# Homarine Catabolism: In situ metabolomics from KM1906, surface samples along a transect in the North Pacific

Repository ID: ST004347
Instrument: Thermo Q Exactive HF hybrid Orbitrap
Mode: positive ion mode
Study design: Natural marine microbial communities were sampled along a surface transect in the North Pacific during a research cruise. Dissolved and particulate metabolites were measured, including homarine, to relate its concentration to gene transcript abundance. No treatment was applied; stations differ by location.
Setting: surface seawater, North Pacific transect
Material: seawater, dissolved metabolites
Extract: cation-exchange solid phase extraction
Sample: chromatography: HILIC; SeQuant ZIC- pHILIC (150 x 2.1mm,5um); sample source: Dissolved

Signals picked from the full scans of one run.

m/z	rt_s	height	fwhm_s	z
114.067	358	3.0e4	13	-
172.153	358	2.7e4	53	-
188.128	358	2.4e4	19	-
132.122	358	2.4e4	20	-
165.139	358	2.3e4	68	-
183.150	358	2.0e4	43	-
399.891	358	1.9e4	39	-
134.091	359	6.2e4	12	-
185.165	359	3.7e4	24	-
160.133	359	2.1e4	30	-
371.327	359	1.8e4	13	-
88.022	359	1.6e4	13	-
316.285	360	1.9e4	62	-
104.037	360	1.8e4	7	-
126.055	361	3.9e4	19	-
169.123	361	2.3e4	25	-
273.254	362	2.5e4	76	-
359.055	362	1.6e4	6	-
708.513	362	4.1e4	51	-
401.888	362	2.3e4	62	-
288.254	362	2.2e4	11	-
262.238	362	2.1e4	49	-
213.114	362	2.0e4	63	-
218.212	363	2.3e4	24	-
149.071	363	2.0e4	19	-
84.081	363	1.9e4	65	-
200.128	363	1.9e4	6	-
358.234	364	2.3e4	48	-
89.060	364	1.9e4	39	-
432.239	364	1.6e4	38	-
213.160	364	1.6e4	12	-
68.050	365	2.3e4	27	-
366.373	365	2.2e4	12	-
276.157	365	1.8e4	7	-
64.017	366	9.2e4	8	-
127.051	366	5.7e4	44	-
230.045	366	3.5e4	38	-
313.176	366	2.3e4	81	-
258.280	366	2.1e4	17	-
255.076	366	1.9e4	18	-
302.306	366	1.8e4	23	-
227.201	366	1.7e4	49	-
126.055	367	5.5e4	6	-
91.051	367	1.8e4	6	-
154.050	368	3.5e4	30	-
278.212	369	1.5e4	24	-
126.055	371	5.8e4	8	-
246.243	371	2.6e4	43	-
135.097	372	5.8e4	8	-
236.952	372	3.9e4	29	-
533.281	372	1.7e4	9	-
230.917	372	1.6e4	13	-
337.330	373	1.8e4	15	-
343.296	374	6.0e4	98	-
355.935	374	2.0e4	13	-
153.077	374	1.9e4	34	-
101.080	374	1.8e4	12	-
80.949	375	1.8e4	45	-
105.034	375	1.7e4	23	-
218.101	375	1.6e4	28	-
166.117	375	1.6e4	10	-
311.149	376	1.9e4	27	-
191.128	376	1.8e4	36	-
227.588	376	1.6e4	9	-
261.121	376	5.8e4	158	-
475.298	376	1.9e4	55	-
275.176	376	1.6e4	11	-
209.013	377	1.8e4	25	-
167.045	377	1.5e4	18	-
243.055	378	2.5e4	36	-
175.140	378	2.2e4	30	-
126.055	379	7.8e4	5	-
101.072	379	5.2e4	16	-
120.081	379	3.0e4	36	-
382.130	379	2.5e4	38	-
222.149	379	1.9e4	10	-
350.327	379	1.7e4	16	-
84.058	380	2.9e4	37	-
456.883	380	1.9e4	6	-
141.114	382	8.5e4	17	-
166.087	382	3.9e4	40	-
264.160	382	2.1e4	42	-
306.181	382	1.7e4	40	-
127.125	383	2.5e4	30	-
258.280	383	1.9e4	29	-
189.149	383	1.8e4	17	-
344.299	383	1.7e4	38	-
284.295	383	1.7e4	12	-
216.160	383	1.6e4	43	-
304.249	383	1.5e4	23	-
126.055	384	6.8e4	13	-
124.112	384	1.9e4	13	-
156.102	384	1.9e4	27	-
249.185	384	1.6e4	17	-
154.086	385	1.7e4	41	-
259.170	385	1.5e4	7	-
173.130	386	2.8e4	6	-
188.092	387	2.1e4	51	-
199.049	387	2.1e4	77	-
334.945	387	1.8e4	8	-
521.359	388	1.9e4	21	-
120.056	390	2.7e4	39	-
180.952	390	2.5e4	26	-
225.937	390	2.1e4	18	-
97.051	390	1.5e4	5	-
164.046	391	3.5e4	29	-
244.264	391	3.3e4	80	-
287.952	391	2.4e4	31	-
164.035	391	2.0e4	20	-
142.004	391	1.7e4	7	-
460.270	392	1.8e4	28	-
381.385	392	1.6e4	5	-
209.043	392	1.6e4	16	-
141.139	393	8.2e4	109	-
140.959	393	6.9e4	29	-
230.085	393	2.5e4	38	-
117.103	393	2.2e4	71	-
202.061	393	2.1e4	21	-
107.086	393	1.9e4	76	-
85.052	393	1.9e4	22	-
181.986	393	1.8e4	23	-
198.113	393	1.8e4	20	-
145.170	393	1.7e4	42	-
359.205	393	1.7e4	8	-
70.041	393	1.6e4	10	-
182.103	394	2.7e4	17	-
352.048	394	1.9e4	28	-
82.066	394	1.7e4	31	-
181.123	395	2.1e4	66	-
288.254	395	2.0e4	18	-
240.233	395	1.7e4	43	-
259.170	395	1.8e4	34	-
278.203	395	1.8e4	28	-
394.353	396	2.1e4	31	-
314.147	397	2.4e4	41	-
122.060	397	1.6e4	20	-
171.186	397	1.6e4	48	-
239.081	397	1.5e4	17	-
219.048	398	1.9e4	45	-
230.175	398	1.7e4	50	-
160.133	398	1.6e4	12	-
334.311	400	1.6e4	25	-
399.892	401	2.1e4	23	-
186.149	401	1.7e4	8	-
202.144	401	1.6e4	21	-
255.076	401	1.6e4	26	-
211.108	402	4.6e4	96	-
186.197	402	2.6e4	45	-
140.082	402	1.9e4	43	-
280.166	402	1.6e4	6	-
315.301	404	4.2e4	101	-
188.966	404	2.4e4	23	-
355.935	404	1.6e4	39	-
210.029	404	1.6e4	12	-
190.964	405	2.4e4	23	-
269.959	405	1.9e4	33	-
493.328	405	1.8e4	45	-
251.985	405	1.7e4	61	-
552.872	405	1.7e4	7	-
144.102	406	4.7e4	30	-
225.033	406	3.2e4	23	-
267.961	406	2.0e4	46	-
133.097	406	2.0e4	28	-
180.102	408	1.7e4	28	-
213.160	408	1.5e4	28	-
118.052	409	3.1e4	5	-
366.374	409	1.6e4	16	-
200.968	410	1.9e4	54	-
318.301	410	1.7e4	57	-
271.167	410	1.6e4	7	-
304.249	411	1.8e4	11	-
246.243	412	1.7e4	13	-
110.061	412	1.7e4	22	-
226.108	412	1.6e4	20	-
98.091	412	2.3e4	11	-
113.079	412	1.8e4	50	-
371.327	412	1.8e4	41	-
264.160	412	1.6e4	16	-
155.154	413	2.2e4	27	-
382.877	414	2.5e4	33	-
91.051	414	2.0e4	53	-
160.097	414	1.6e4	23	-
141.066	415	4.4e4	19	-
148.035	415	2.4e4	53	-
228.123	415	1.7e4	27	-
230.917	415	1.6e4	43	-
217.061	416	3.4e4	44	-
411.057	416	2.0e4	61	-
105.034	416	1.7e4	25	-
231.134	417	2.0e4	9	-
256.166	418	3.2e4	108	-
251.223	418	2.3e4	19	-
316.189	418	1.8e4	39	-
242.045	418	1.8e4	20	-
180.102	418	1.7e4	7	-
180.066	418	1.6e4	14	-
176.093	419	1.6e4	18	-
212.165	419	1.6e4	13	-
234.134	419	1.5e4	36	-
179.045	420	2.2e4	24	-
159.031	420	1.8e4	66	-
191.128	420	1.7e4	10	-
199.054	420	1.7e4	11	-
137.984	420	1.6e4	17	-
709.516	420	1.6e4	7	-
119.053	421	8.4e4	20	-
258.280	421	1.9e4	8	-
175.102	421	1.7e4	9	-
285.974	422	5.2e4	20	-
140.034	422	4.9e4	26	-
198.113	422	1.7e4	9	-
145.097	423	2.1e4	21	-
103.051	423	1.8e4	11	-
208.181	423	1.6e4	63	-
124.112	423	1.6e4	6	-
233.090	424	9.1e4	18	-
162.113	424	3.5e4	19	-
190.069	424	3.0e4	13	-
468.973	424	2.8e4	16	-
351.945	424	2.8e4	17	-
137.108	424	2.2e4	77	-
186.186	424	1.8e4	8	-
103.087	425	4.3e4	151	-
112.051	425	9.1e4	33	-
180.045	425	2.7e4	41	-
161.012	425	2.5e4	18	-
244.118	425	2.1e4	20	-
125.083	425	1.8e4	69	-
261.955	425	1.6e4	17	-
457.069	426	4.0e4	18	-
167.107	426	2.0e4	6	-
145.986	426	1.8e4	26	-
200.968	426	1.7e4	10	-
205.061	427	2.4e4	21	-
123.117	427	2.3e4	52	-
99.038	427	1.9e4	18	-
194.998	427	1.9e4	7	-
65.027	427	1.8e4	9	-
116.045	427	1.6e4	19	-
269.057	428	5.8e4	21	-
199.127	428	3.6e4	9	-
121.040	428	2.7e4	20	-
99.025	428	2.6e4	18	-
208.118	428	2.6e4	19	-
128.107	428	2.1e4	13	-
156.102	428	2.0e4	5	-
88.096	428	1.7e4	37	-
157.097	429	5.4e4	28	-
216.066	429	5.1e4	31	-
126.066	429	3.1e4	13	-
114.055	429	2.3e4	21	-
330.959	429	2.1e4	18	-
169.123	429	2.0e4	48	-
142.086	429	1.9e4	54	-
171.186	430	2.3e4	8	-
174.113	430	2.2e4	5	-
105.034	430	1.6e4	7	-
100.040	431	2.9e4	30	-
162.985	431	2.4e4	27	-
152.071	431	2.3e4	28	-
288.012	431	2.1e4	22	-
173.129	431	2.0e4	27	-
382.131	431	1.9e4	26	-
141.984	431	1.9e4	16	-
126.053	431	1.7e4	20	-
262.144	432	2.3e4	71	-
226.211	433	2.9e4	31	-
411.057	433	2.3e4	13	-
340.349	433	2.3e4	10	-
355.369	434	4.4e4	77	-
258.080	434	4.4e4	16	-
399.892	435	2.1e4	14	-
329.280	436	4.7e4	109	-
172.097	436	4.3e4	61	-
140.054	436	4.2e4	21	-
104.108	436	2.2e4	50	-
145.986	436	2.1e4	8	-
97.040	437	6.9e4	22	-
115.948	437	5.5e4	21	-
96.056	437	5.1e4	24	-
69.046	437	4.9e4	15	-
256.059	437	4.8e4	75	-
181.644	437	4.6e4	19	-
180.383	437	4.2e4	22	-
178.987	437	4.1e4	29	-
120.056	437	3.6e4	18	-
87.056	437	3.3e4	11	-
183.161	437	3.2e4	23	-
60.058	437	2.9e4	24	-
136.062	437	2.8e4	28	-
141.964	437	2.6e4	17	-
230.917	437	2.6e4	12	-
399.110	438	4.4e4	13	-
199.127	438	3.8e4	6	-
260.151	438	3.6e4	70	-
243.207	438	2.8e4	18	-
202.922	438	2.7e4	12	-
132.121	438	2.4e4	5	-
73.077	439	5.9e4	140	-
212.033	439	5.7e4	87	-
136.994	439	5.6e4	17	-
227.585	439	5.2e4	11	-
105.045	439	4.6e4	56	-
135.011	439	4.2e4	12	-
95.086	439	3.8e4	14	-
142.123	439	3.5e4	139	-
117.139	439	3.4e4	16	-
109.102	439	2.7e4	90	-
77.039	439	2.3e4	70	-
99.092	439	2.3e4	24	-
147.081	439	2.2e4	16	-
172.116	440	9.4e4	189	-
367.094	440	9.1e4	11	-
226.180	440	8.9e4	151	-
124.040	440	7.5e4	5	-
174.055	440	6.1e4	5	-
354.099	440	5.2e4	20	-
206.140	440	5.1e4	123	-
313.997	440	5.0e4	212	-
234.186	440	4.6e4	43	-
122.097	440	4.2e4	24	-
186.953	440	4.0e4	24	-
150.965	440	3.6e4	23	-
85.052	440	2.9e4	5	-
475.298	440	2.3e4	8	-
158.137	440	2.1e4	4	-
127.087	441	4.0e4	11	-
84.058	441	3.3e4	25	-
150.027	441	3.2e4	34	-
154.087	441	2.9e4	9	-
90.917	442	3.7e4	13	-
60.058	442	3.0e4	68	-
100.937	443	8.7e4	19	-
166.975	443	4.0e4	43	-
104.969	443	3.0e4	22	-
145.995	443	2.9e4	9	-
112.087	444	4.4e4	37	-
149.060	444	3.6e4	33	-
175.072	444	3.5e4	26	-
140.144	444	2.9e4	32	-
133.134	445	5.7e4	58	-
163.001	445	5.1e4	12	-
73.085	445	3.7e4	27	-
162.985	445	3.4e4	15	-
106.948	445	2.3e4	23	-
335.979	446	5.0e4	102	-
208.935	446	4.0e4	27	-
193.095	446	3.7e4	50	-
258.040	446	3.5e4	24	-
62.073	446	2.9e4	21	-
139.988	447	4.6e4	170	-
107.061	447	3.2e4	29	-
172.153	447	2.7e4	21	-
147.081	447	2.3e4	6	-
148.097	447	4.3e4	16	-
191.165	447	3.9e4	35	-
436.343	447	3.3e4	25	-
120.093	448	5.5e4	21	-
265.177	449	7.2e4	61	-
126.066	449	3.3e4	29	-
213.094	449	2.6e4	38	-
126.105	450	6.4e4	17	-
176.140	450	5.8e4	28	-
199.169	450	3.2e4	36	-
158.081	451	3.4e4	21	-
226.211	451	2.5e4	10	-
360.181	452	2.4e4	38	-
324.218	452	2.2e4	28	-
353.937	453	4.8e4	31	-
250.051	453	4.5e4	135	-
131.163	453	3.2e4	37	-
167.107	453	1.9e4	7	-
142.080	454	5.5e4	5	-
151.050	454	4.4e4	28	-
78.956	454	3.5e4	28	-
127.087	454	3.1e4	15	-
288.290	454	2.9e4	16	-
552.872	454	2.9e4	6	-
155.054	454	2.9e4	20	-
193.002	454	2.8e4	107	-
106.053	454	2.7e4	19	-
99.092	454	2.1e4	37	-
118.419	455	4.7e4	17	-
117.755	455	4.1e4	18	-
171.138	455	3.5e4	40	-
212.212	455	3.4e4	18	-
117.139	455	3.2e4	20	-
107.086	455	2.9e4	7	-
155.118	455	2.4e4	13	-
182.153	455	2.0e4	21	-
142.061	455	1.9e4	21	-
141.066	456	5.9e4	22	-
118.154	456	3.8e4	12	-
140.046	456	3.0e4	20	-
116.053	456	2.8e4	15	-
198.186	456	2.7e4	16	-
75.094	456	2.4e4	94	-
244.264	456	2.4e4	11	-
181.122	456	2.4e4	19	-
225.135	456	2.4e4	32	-
